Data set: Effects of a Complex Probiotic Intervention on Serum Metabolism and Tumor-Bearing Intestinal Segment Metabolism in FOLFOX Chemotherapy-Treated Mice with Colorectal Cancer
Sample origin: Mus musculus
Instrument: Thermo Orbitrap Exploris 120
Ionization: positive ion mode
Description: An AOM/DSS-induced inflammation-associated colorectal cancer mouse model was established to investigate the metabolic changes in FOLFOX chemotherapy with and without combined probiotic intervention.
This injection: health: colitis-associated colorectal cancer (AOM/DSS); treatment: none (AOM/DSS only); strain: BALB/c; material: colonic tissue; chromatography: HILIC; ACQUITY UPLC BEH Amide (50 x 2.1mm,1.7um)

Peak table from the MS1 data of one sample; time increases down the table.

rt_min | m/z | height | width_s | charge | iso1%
0.39 | 305.136 | 5.8e5 | 4 | - | -
0.39 | 516.337 | 4.2e5 | 3 | - | -
0.39 | 277.180 | 3.8e5 | 4 | - | -
0.39 | 129.102 | 3.3e5 | 6 | - | -
0.39 | 356.279 | 2.7e5 | 5 | - | -
0.39 | 244.202 | 2.0e5 | 3 | - | -
0.39 | 276.135 | 1.8e5 | 3 | - | -
0.39 | 334.179 | 1.5e5 | 3 | - | -
0.39 | 199.180 | 1.4e5 | 13 | - | -
0.39 | 141.102 | 1.2e5 | 3 | - | -
0.40 | 302.305 | 1.8e6 | 3 | - | -
0.40 | 794.590 | 1.8e6 | 2 | - | -
0.40 | 311.206 | 1.6e6 | 3 | - | -
0.40 | 134.081 | 1.5e6 | 3 | - | -
0.40 | 435.286 | 1.5e6 | 3 | - | -
0.40 | 254.196 | 1.4e6 | 3 | - | -
0.40 | 788.543 | 1.3e6 | 3 | - | -
0.40 | 295.129 | 1.2e6 | 3 | - | -
0.40 | 430.269 | 1.1e6 | 3 | - | -
0.40 | 162.055 | 1.1e6 | 6 | - | -
0.40 | 749.533 | 1.0e6 | 2 | - | -
0.40 | 173.128 | 8.5e5 | 3 | - | -
0.40 | 247.094 | 8.3e5 | 3 | - | -
0.40 | 332.218 | 7.7e5 | 3 | - | -
0.40 | 383.290 | 7.5e5 | 3 | - | -
0.40 | 226.165 | 6.9e5 | 3 | - | -
0.40 | 332.316 | 6.6e5 | 3 | - | -
0.40 | 165.112 | 5.8e5 | 2 | - | -
0.40 | 368.262 | 5.2e5 | 4 | - | -
0.40 | 603.534 | 5.0e5 | 2 | - | -
0.40 | 183.076 | 4.1e5 | 2 | - | -
0.40 | 437.206 | 3.8e5 | 4 | - | -
0.40 | 797.530 | 3.7e5 | 3 | 1 | 63
0.40 | 430.300 | 3.5e5 | 3 | - | -
0.40 | 410.326 | 3.4e5 | 4 | - | -
0.40 | 366.202 | 3.4e5 | 3 | - | -
0.40 | 297.217 | 3.1e5 | 3 | - | -
0.40 | 627.534 | 2.8e5 | 4 | - | -
0.40 | 349.162 | 2.5e5 | 3 | - | -
0.40 | 408.259 | 2.4e5 | 3 | - | -
0.40 | 408.310 | 2.3e5 | 7 | - | -
0.40 | 125.107 | 1.5e5 | 13 | - | -
0.40 | 122.071 | 1.1e5 | 10 | - | -
0.41 | 771.514 | 1.7e6 | 3 | 1 | 41
0.41 | 902.574 | 1.4e6 | 3 | 1 | 43
0.41 | 784.548 | 1.3e6 | 7 | 1 | 37
0.41 | 372.259 | 1.2e6 | 3 | - | -
0.41 | 787.488 | 1.2e6 | 3 | - | -
0.41 | 808.549 | 1.1e6 | 7 | 1 | 41
0.41 | 279.232 | 1.0e6 | 3 | - | -
0.41 | 826.559 | 8.7e5 | 4 | 1 | 47
0.41 | 802.559 | 8.5e5 | 4 | 1 | 45
0.41 | 288.289 | 8.0e5 | 3 | - | -
0.41 | 251.106 | 7.9e5 | 3 | 1 | 22
0.41 | 270.191 | 7.9e5 | 3 | - | -
0.41 | 219.134 | 7.0e5 | 4 | - | -
0.41 | 275.147 | 6.8e5 | 3 | - | -
0.41 | 780.577 | 6.6e5 | 3 | - | -
0.41 | 383.219 | 6.0e5 | 5 | - | -
0.41 | 382.295 | 6.0e5 | 5 | - | -
0.41 | 165.102 | 6.0e5 | 3 | - | -
0.41 | 256.263 | 6.0e5 | 3 | - | -
0.41 | 539.288 | 5.9e5 | 8 | 1 | 25
0.41 | 443.218 | 5.6e5 | 3 | - | -
0.41 | 900.559 | 4.9e5 | 3 | - | -
0.41 | 778.560 | 4.9e5 | 5 | - | -
0.41 | 291.121 | 4.8e5 | 3 | - | -
0.41 | 378.263 | 4.6e5 | 3 | - | -
0.41 | 406.295 | 4.6e5 | 4 | - | -
0.41 | 874.544 | 4.2e5 | 3 | - | -
0.41 | 488.275 | 3.9e5 | 3 | - | -
0.41 | 301.217 | 3.9e5 | 5 | - | -
0.41 | 828.569 | 3.7e5 | 3 | - | -
0.41 | 830.590 | 3.6e5 | 5 | 1 | 48
0.41 | 493.303 | 3.2e5 | 8 | - | -
0.41 | 474.327 | 2.9e5 | 3 | - | -
0.41 | 789.500 | 2.6e5 | 4 | - | -
0.41 | 174.149 | 2.6e5 | 5 | - | -
0.41 | 515.288 | 2.2e5 | 7 | - | -
0.41 | 605.550 | 2.2e5 | 5 | - | -
0.41 | 294.145 | 2.1e5 | 3 | - | -
0.41 | 814.507 | 1.9e5 | 4 | - | -
0.41 | 829.477 | 1.9e5 | 6 | - | -
0.41 | 363.253 | 1.9e5 | 5 | - | -
0.41 | 452.394 | 1.5e5 | 13 | - | -
0.42 | 495.319 | 1.2e6 | 7 | 1 | 22
0.42 | 314.217 | 1.1e6 | 3 | - | -
0.42 | 359.219 | 8.8e5 | 3 | 1 | 29
0.42 | 297.191 | 7.5e5 | 3 | - | -
0.42 | 362.326 | 6.8e5 | 2 | - | -
0.42 | 354.264 | 6.8e5 | 3 | - | -
0.42 | 796.587 | 5.8e5 | 3 | - | -
0.42 | 812.581 | 5.7e5 | 5 | 1 | 65
0.42 | 482.330 | 5.6e5 | 3 | - | -
0.42 | 762.564 | 5.5e5 | 7 | 1 | 36
0.42 | 263.200 | 5.3e5 | 3 | - | -
0.42 | 375.193 | 5.2e5 | 2 | - | -
0.42 | 416.285 | 4.9e5 | 4 | - | -
0.42 | 460.311 | 4.9e5 | 3 | - | -
0.42 | 150.055 | 4.3e5 | 3 | - | -
